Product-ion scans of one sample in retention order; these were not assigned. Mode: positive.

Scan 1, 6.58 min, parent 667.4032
**major** 663.4627 664.4650 667.4011
**minor** 142.9381 250.1538 398.2608 440.1466 448.2947 495.2895 517.2285 559.3065 591.3080 593.1970 627.0419 646.4498 664.3790 665.3798 665.4611

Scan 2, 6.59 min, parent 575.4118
**major** 575.4111
**minor** 119.0832 121.0636 145.0757 151.0624 195.0165 207.2173 233.0757 313.1144 373.7455 408.2166 411.1615 437.8795 452.3368 459.2886 468.7422 486.2077 573.3120

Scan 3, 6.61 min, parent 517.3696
**major** 517.3679
**minor** 130.0840 134.0846 157.0978 241.0337 269.9832 283.1796 300.9814 385.1770 415.0408 438.1960 447.8395 454.1629 472.1958 485.8126 514.7598 515.2792 515.5458

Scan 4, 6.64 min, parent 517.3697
**major** 455.2240 517.3685
**minor** 86.8817 205.1253 206.1214 226.9510 265.1194 331.2287 333.2131 367.0802 373.2108 425.1168 441.0714 453.1667 454.1800 456.2608 515.2929 515.7855

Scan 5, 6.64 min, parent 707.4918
**major** 155.1134 293.1294 322.1275 468.5267 525.8282 591.0546 599.0283 643.4814 644.4863 707.4942
**minor** 215.1041 235.1129 359.0894 388.9929 407.3122 479.0716 536.3226 685.4073

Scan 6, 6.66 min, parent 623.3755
**major** 322.2075 620.4420 623.3765
**minor** 161.1423 240.8791 287.1017 312.2238 321.2009 331.1959 340.8753 387.3888 405.4043 459.4384 460.4407 552.3190 619.4352 621.4366 621.7699

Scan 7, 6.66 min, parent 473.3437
**major** 473.3429
**minor** 127.0441 140.9130 173.0759 243.1518 251.1935 299.1505 306.1204 332.2327 340.0270 351.1378 395.2910 397.2363 408.8438 428.2287 441.2635 471.3203 471.3785

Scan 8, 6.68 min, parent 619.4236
**major** 321.2022 322.2061

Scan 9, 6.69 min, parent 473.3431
**major** 173.0786 473.3427
**minor** 125.0909 132.9852 133.9809 173.0554 207.1340 237.0945 261.0356 276.0440 321.2142 361.1022 362.2946 370.2289 373.9222 390.3403 463.2123 470.4369

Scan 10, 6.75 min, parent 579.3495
**major** 576.4154 579.3487
**minor** 121.0633 136.0715 151.1086 154.0638 199.0924 257.1906 293.1562 317.2055 416.6840 423.1321 431.1493 431.2783 467.2372 503.0671 575.4127 577.4155

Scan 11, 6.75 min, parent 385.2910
**major** 317.2024 385.2888
**minor** 105.0671 181.1599 184.0647 185.1302 196.1100 219.2069 226.0729 270.1071 290.3446 321.1489 323.1852 351.2940 359.2434 368.3088 383.2197 383.2464

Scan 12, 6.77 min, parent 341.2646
**major** 158.0197 263.1979 305.2493 339.2491 341.2631
**minor** 101.0006 221.1772 252.1725 254.2407 268.3310 273.1879 284.8803 292.1624 312.1888 327.2021 330.6530 338.7255 339.6823

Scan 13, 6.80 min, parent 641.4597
**major** 639.4048 641.4578
**minor** 131.0780 204.1147 235.1375 250.1161 253.2136 304.1877 333.1916 361.2086 369.2258 453.1374 479.4076 480.4162 504.2029 534.6878 572.2071 575.4134

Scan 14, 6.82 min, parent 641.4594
**major** 641.4592
**minor** 183.1157 286.3236 301.1506 313.1706 334.2638 443.8512 455.1559 455.2493 479.4014 487.1119 502.6706 506.8023 511.6125 583.3151 610.2945 625.4680 639.4077

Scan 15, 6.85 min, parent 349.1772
**major** 347.2165 349.1767
**minor** 127.0126 158.9240 181.1038 193.1971 231.1438 262.8651 270.3158 297.2531 329.2111 329.7160 330.7106 331.7212 333.2709 338.7251 347.1404 347.2565

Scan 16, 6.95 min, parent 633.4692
**major** 335.2186 336.2210 337.2129 338.2175
**minor** 129.9864 150.0977 158.9669 187.0637 219.1307 243.0651 263.2464 335.2731 337.2753 339.2270 340.2218 489.3199 591.3853 625.8367

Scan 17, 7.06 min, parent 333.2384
**major** 293.2018 333.2374
**minor** 110.1084 127.0194 127.1226 131.0869 167.0316 169.9380 217.1345 221.0557 223.0607 230.0769 241.0737 245.1577 258.2773 290.0161 294.0056 331.2249

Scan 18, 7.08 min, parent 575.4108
**major** 143.0904 227.9597 275.2016 354.8138 430.9889 515.8488 527.8201 573.3071 575.4089
**minor** 97.0318 267.2302 287.0918 289.1662 332.2184 354.2030 416.1527 568.2761 572.4354

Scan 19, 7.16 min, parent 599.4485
**major** 596.3842 599.4473
**minor** 161.1297 185.0356 217.0935 226.9479 291.2071 301.1436 343.1464 348.1753 422.2937 439.3506 472.2950 507.8423 514.9583 523.7396 529.3434 595.7977

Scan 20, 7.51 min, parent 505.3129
**major** 447.2663 505.3127
**minor** 134.0948 144.0777 145.0989 209.1154 235.0936 237.2296 249.0783 293.2101 315.9984 356.1685 377.3286 433.2603 448.2738 449.2699 458.0439 485.2382

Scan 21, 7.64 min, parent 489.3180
**major** 193.1138 413.1558 414.1625 415.1563 449.1429 451.1320 487.3525 489.3180
**minor** 143.0832 235.0977 248.0271 329.8392 353.8921 417.1805 439.8559 452.1329 453.1268 455.1349

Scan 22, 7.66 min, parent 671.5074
**major** 301.1750 509.4415 671.5079
**minor** 127.0778 185.9738 221.1537 244.1742 249.0470 287.1222 431.1543 446.0809 503.3227 534.0573 534.8395 539.4432 609.6755 643.3097 668.3970

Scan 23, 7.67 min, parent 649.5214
**major** 416.4276 433.4364 434.4393 451.4510 469.4515 470.4732 487.4678 488.4723 489.4763 647.4682
**minor** 137.0976 138.1343 265.2524 310.3173 408.4345 415.4282 416.2299 511.3788

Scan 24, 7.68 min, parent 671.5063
**major** 671.5050
**minor** 155.0489 185.9872 217.0965 231.1500 265.9627 301.1368 360.2481 496.3495 503.3083 509.4529 513.4149 564.7513 612.6422 650.4419 668.4069 668.4931 669.4245

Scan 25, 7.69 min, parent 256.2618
**major** 256.2614
**minor** 130.1180 175.0774 180.9567 195.9068 201.0437 209.1039 213.9292 214.1248 216.2001 219.1955

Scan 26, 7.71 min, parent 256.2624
**major** 256.2617
**minor** 100.0744 105.0651 109.0956 134.9062 175.0678 189.1572 190.0479 190.1686 206.1953 213.1407 218.9212 219.2099 227.0136 239.1471 240.2676 250.1471 250.1754

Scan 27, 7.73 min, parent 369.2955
**major** 191.0566 192.1752 214.9057 224.1116 262.1787 293.2020 296.3244 297.1816 313.1075 327.1663 347.2552 367.1791 367.2838 369.2972
**minor** 204.9572 233.1153 290.2571 347.1922

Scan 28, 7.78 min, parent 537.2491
**major** 481.2559 509.2497 535.3205 537.2469
**minor** 113.0454 180.1196 293.2179 330.9751 381.2085 387.1734 410.2375 435.2203 448.2216 449.1966 450.1931 463.2168 478.2353 535.2227

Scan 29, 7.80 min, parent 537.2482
**major** 509.2530 537.2496
**minor** 267.1980 409.2372 410.2343 421.2042 437.2684 438.2227 447.2383 449.1904 458.9694 459.8568 465.2094 491.1627 508.2740 510.2510 535.2305 535.3274

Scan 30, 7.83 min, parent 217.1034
**major** 215.0900 217.1037
**minor** 126.9701 133.9625 155.0910 156.8783 164.0916 173.0580 197.1149 215.1302

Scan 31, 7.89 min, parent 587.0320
**major** 186.1068 195.0916 231.1261 317.2134 380.1643 415.1043 419.2608 421.1241 442.1551 459.3188 461.3514 471.1415 472.1183 550.0686 554.4268 571.3790 583.4407 585.0139

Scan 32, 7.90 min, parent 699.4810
**major** 361.2322 362.2367
**minor** 135.1123 220.9347 316.3702 323.2039 333.2061 363.2374 386.2579 401.9595 424.8914 430.9148 438.1505 520.2433 589.4125 660.9720 695.4332 697.4083

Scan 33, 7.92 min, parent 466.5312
**major** 466.5340
**minor** 156.0592 226.9390 235.2135 245.1516 283.1294 319.6602 333.9546 351.2461 381.1541 452.2307 461.3210 463.2855 463.7787 464.2840 464.3870 464.4856 464.9662

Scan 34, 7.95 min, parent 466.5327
**major** 463.2924 466.5346
**minor** 129.9818 162.0507 185.8840 209.0347 253.2133 262.9169 291.1663 291.1901 311.1766 430.8151 463.3580 463.7832 464.3054 464.7697

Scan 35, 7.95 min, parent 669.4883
**major** 101.0585 123.1242 139.0292 158.9617 161.1221 285.2465 362.9249 367.1371 667.4003 669.4891
**minor** 156.9880 247.2064 281.1668 299.1540 308.2309 322.2703 370.2365 666.4321

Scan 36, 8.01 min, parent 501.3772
**major** 226.9505 501.3755
**minor** 129.0717 131.0784 216.1453 220.1019 234.0590 250.1420 296.9835 363.2476 379.3392 418.8748 437.8352 464.7105 469.3516 485.3319 486.7317 499.4380

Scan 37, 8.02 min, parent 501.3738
**major** 226.9478 232.1384 322.1608 501.3788
**minor** 219.1049 228.9532 273.2217 335.1353 338.8219 350.8893 384.7371 425.2454 430.9036 468.3215 473.3356 477.9455 498.4821 499.7983

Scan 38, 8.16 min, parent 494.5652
**major** 226.9488 494.5615
**minor** 115.0691 173.0660 222.1138 228.1702 233.1852 310.9207 345.2442 345.2701 356.9166 373.2033 415.7104 433.3435 473.3213 481.6631 491.3783 492.2952

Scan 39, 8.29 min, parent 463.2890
**major** 122.0686 133.9257 154.1654 205.1225 213.0481 232.9420 240.2033 242.2844 242.9162 262.9203 335.3530 364.0207 376.6520 428.2950 446.3247 460.7913 461.2871 461.4025

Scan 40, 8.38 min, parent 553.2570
**major** 551.3546 553.2579
**minor** 123.0757 137.0510 201.0607 233.1517 244.2364 253.2072 298.3045 340.2401 343.1504 399.2067 413.0969 419.1799 475.4062 482.3139 534.5358 550.2517

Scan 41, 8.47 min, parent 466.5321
**major** 466.5318
**minor** 131.0847 207.0052 214.2558 233.2335 242.2710 253.2070 270.3135 293.2076 316.1716 346.8729 383.1383 420.3078 425.1617 463.2968 463.4480 463.7581 464.2878

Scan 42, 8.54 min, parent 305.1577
**major** 305.1553
**minor** 150.0243 172.0982 173.1259 196.0933 247.1811 250.8811 257.1013 262.8553 263.8987 276.1695 288.2390 303.0980 303.1421

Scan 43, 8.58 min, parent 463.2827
**major** 240.2646 242.2800 265.1580 295.2182 393.2041 432.7296 435.3628 441.1544 445.4120 461.3206

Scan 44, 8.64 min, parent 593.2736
**major** 461.2315 533.2479 534.2551 593.2741
**minor** 182.1257 225.0089 354.2137 434.2405 456.8446 460.2276 491.2495 492.2494 506.2443 523.9989 526.2886 535.2645 591.2635 591.3331

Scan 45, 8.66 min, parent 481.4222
**major** 481.4226
**minor** 175.0749 208.1581 254.2775 279.9369 303.1089 347.8785 372.2310 385.3860 407.3324 420.4107 422.4250 440.9922 449.4545 474.7946 478.3619 479.3234 479.4021

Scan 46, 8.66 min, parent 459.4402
**major** 97.0974 109.0983 249.2543 387.3979 388.3990 405.4075 406.4070 423.4202 459.4401
**minor** 110.1036 122.1042 125.0932 151.1474 155.1754 343.7738 347.3627 379.3859 442.4319

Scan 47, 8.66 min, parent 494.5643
**major** 494.5653
**minor** 112.0805 152.9520 158.9694 213.1818 225.0959 226.9477 242.2807 254.1456 281.9085 288.9193 381.1893 411.1494 436.9680 455.1928 471.8057 491.2932 492.2875

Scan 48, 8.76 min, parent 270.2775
**major** 207.2055 270.2757
**minor** 109.0977 155.1454 169.0517 189.1925 191.1553 215.9687 217.1960 225.2178 229.2322 236.2125 249.0591 249.1785

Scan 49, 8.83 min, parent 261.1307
**major** 259.0730 259.1168 259.2832 261.1289
**minor** 153.0455 166.8645 205.0027 213.8594 221.0973 221.1506 223.0995 251.1306 259.1515 259.2092

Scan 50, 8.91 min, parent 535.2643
**major** 284.3030 435.2534 436.2551 447.2187 448.2299 507.2688 533.2879 535.2682
**minor** 133.9834 135.0753 419.2184 433.2565 433.8159 437.2677 456.2101 461.2330 533.2547 533.3299

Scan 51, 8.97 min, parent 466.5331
**major** 466.5326
**minor** 133.9807 214.2474 226.9526 235.2070 237.1095 242.2789 289.2637 296.7072 322.7273 340.7205 355.1581 455.7370 463.1774 463.4601 463.7803 464.2575 464.3152

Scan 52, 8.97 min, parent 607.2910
**major** 533.2535 534.2590 535.2633 536.2719 607.2897
**minor** 158.9590 293.1424 434.2584 447.2157 460.2202 461.2368 462.2264 463.2374 488.2426 506.2253 519.2372 563.2472 605.4317

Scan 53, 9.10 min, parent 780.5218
**major** 423.3439 780.5184
**minor** 122.0024 226.9508 286.1443 304.9023 381.2890 424.2955 424.3463 424.8778 467.5267 469.5171 478.1953 573.8539 627.9333 644.1059 756.4391 777.5281

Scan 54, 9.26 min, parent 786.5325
**major** 226.9504 610.4998 786.5297
**minor** 158.9642 362.9258 385.2487 430.9076 447.8975 512.0805 581.0385 608.7708 611.4982 666.9098 682.8245 719.8607 748.0170 769.4749 770.5684

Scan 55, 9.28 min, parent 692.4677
**major** 105.0694 201.0354 201.1653 366.1658 569.2971 692.4721
**minor** 129.9865 133.0979 246.0658 267.1458 282.2563 291.0377 352.9084 400.1938 424.2025 455.3093 630.4614 675.5690

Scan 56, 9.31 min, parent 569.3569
**major** 569.3583
**minor** 95.0851 109.1043 158.9637 160.1236 175.0856 226.9522 235.2086 254.2189 293.2091 294.9422 311.2195 362.9237 365.1119 430.9113 566.3145 567.3139 567.3469

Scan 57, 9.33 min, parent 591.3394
**major** 185.8925 236.1429 267.1303 285.1435 315.1897 316.1910 323.1219 333.1971 334.1981 388.8483 591.3395
**minor** 114.1211 119.0834 144.0756 171.1080 173.0834 309.1967 409.9320

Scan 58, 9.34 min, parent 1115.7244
**major** 569.3552 570.3588 571.3602 572.3635 573.3529
**minor** 69.9511 142.9597 201.0271 294.2213 311.2264 325.2542 551.3384 555.4915 569.1883 572.4409 659.4487 705.3630 866.4792

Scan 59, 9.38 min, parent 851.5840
**major** 226.9528 851.5869
**minor** 158.9640 235.1926 265.9552 286.3065 401.2180 446.9772 452.9048 466.5440 543.9651 619.7728 748.3346 752.3254 843.9598 847.6503 848.6401 848.8354

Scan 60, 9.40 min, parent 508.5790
**major** 306.9049 365.2752 375.8149 413.3198 491.5418 505.3299 508.5753
**minor** 130.1545 139.1092 203.1377 236.2131 240.1202 311.2824 340.2845 411.3738 442.2598 442.3058 485.2474

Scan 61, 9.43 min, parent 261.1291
**major** 259.0785 261.1298
**minor** 219.1009 220.9342 259.1107

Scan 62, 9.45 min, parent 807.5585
**major** 226.9505 807.5601
**minor** 197.1288 288.1244 294.9380 401.9470 465.1978 476.1308 551.2856 573.1542 624.0798 634.8760 654.4783 695.4638 712.2288 730.3979 764.1564 805.4982

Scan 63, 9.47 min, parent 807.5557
**major** 807.5569
**minor** 158.9672 199.1435 200.9508 226.9515 265.9596 327.8687 343.0731 359.2933 362.9356 395.7981 448.3300 449.3311 494.5529 524.1776 693.3982 777.7967 805.4428

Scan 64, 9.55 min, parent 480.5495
**major** 480.5478
**minor** 140.0687 235.1099 256.2631 258.2903 268.3017 270.3203 288.9191 295.9167 327.0941 428.2043 441.3014 475.2847 477.1567 477.4306 477.5026 478.3226 478.7885

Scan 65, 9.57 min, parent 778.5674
**major** 165.1644 252.2660 264.2673 265.2518 266.2559 282.2766 300.2862 507.3289 548.5076 566.5078 567.5182 584.5226 585.5297 586.5457 602.5345 603.5333 604.5364 778.5629

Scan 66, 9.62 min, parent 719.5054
**major** 719.5060
**minor** 135.1170 135.9140 158.9567 200.8577 215.0576 226.9527 228.9556 262.2545 293.2149 298.2707 382.2590 400.1580 428.0894 447.8812 685.5279 704.6512 717.4692

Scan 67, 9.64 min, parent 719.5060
**major** 719.5050
**minor** 105.0695 135.0776 135.1147 142.9382 158.9620 226.9512 280.2714 285.2357 299.1544 369.0776 390.8680 441.0677 523.6129 547.2424 657.4564 700.5709 704.6588

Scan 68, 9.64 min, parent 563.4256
**major** 563.4271
**minor** 158.9670 219.1368 220.9259 226.9483 233.1792 275.1969 312.2237 362.9302 430.9133 508.7001 521.3264 522.3793 529.3123 541.6833 560.4654 561.3331 561.3950

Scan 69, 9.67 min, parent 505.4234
**major** 46.9961 107.0824 133.0955 153.1258 179.1406 217.1908 217.2198 218.1948 235.2027 243.1128 254.1360 264.0446 321.6776 463.4525 496.3053 503.2878 503.9031 505.4275

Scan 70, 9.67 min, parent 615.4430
**major** 313.2975 336.6627 613.3337 615.4432
**minor** 136.9205 200.0150 211.1177 303.2752 311.2014 323.8230 331.1889 416.8838 446.1564 573.2594 580.8423 600.4516 612.3590 613.8351

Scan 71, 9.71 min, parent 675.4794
**major** 675.4794
**minor** 164.9187 200.9759 226.9479 265.9612 282.9753 293.2125 307.8606 311.1134 311.2117 376.2196 409.1255 430.9101 565.4176 607.4753 660.3727 672.3799 673.3655

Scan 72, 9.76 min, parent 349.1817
**major** 349.1838
**minor** 151.0988 174.8779 216.0312 243.0907 279.2222 280.9877 293.2072 305.0743 318.1650 318.6729 329.3164 333.2942 335.3030 339.7971 347.1339 347.1641 347.2582

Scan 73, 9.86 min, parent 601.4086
**major** 226.9502 349.1961 498.9308 598.8986 601.4102
**minor** 105.0676 158.9623 191.1451 207.0403 223.2013 383.3228 435.2816 524.8353 529.4324 551.3154 559.3362 584.4810 598.3908

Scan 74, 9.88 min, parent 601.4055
**major** 90.9735 349.1990 598.3949 601.4064
**minor** 226.9511 233.2253 236.2014 288.1695 300.9756 461.2244 488.8240 509.2177 538.2897 596.4026 598.9134 599.3322 599.4290 599.8977

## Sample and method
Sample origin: Cyanobacteria
Mass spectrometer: maXis
Preparation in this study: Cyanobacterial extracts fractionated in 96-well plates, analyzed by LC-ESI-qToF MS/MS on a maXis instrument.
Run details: method: LC-ESI-qToF MS/MS, maXis
Project: Cyanobacteria
Repository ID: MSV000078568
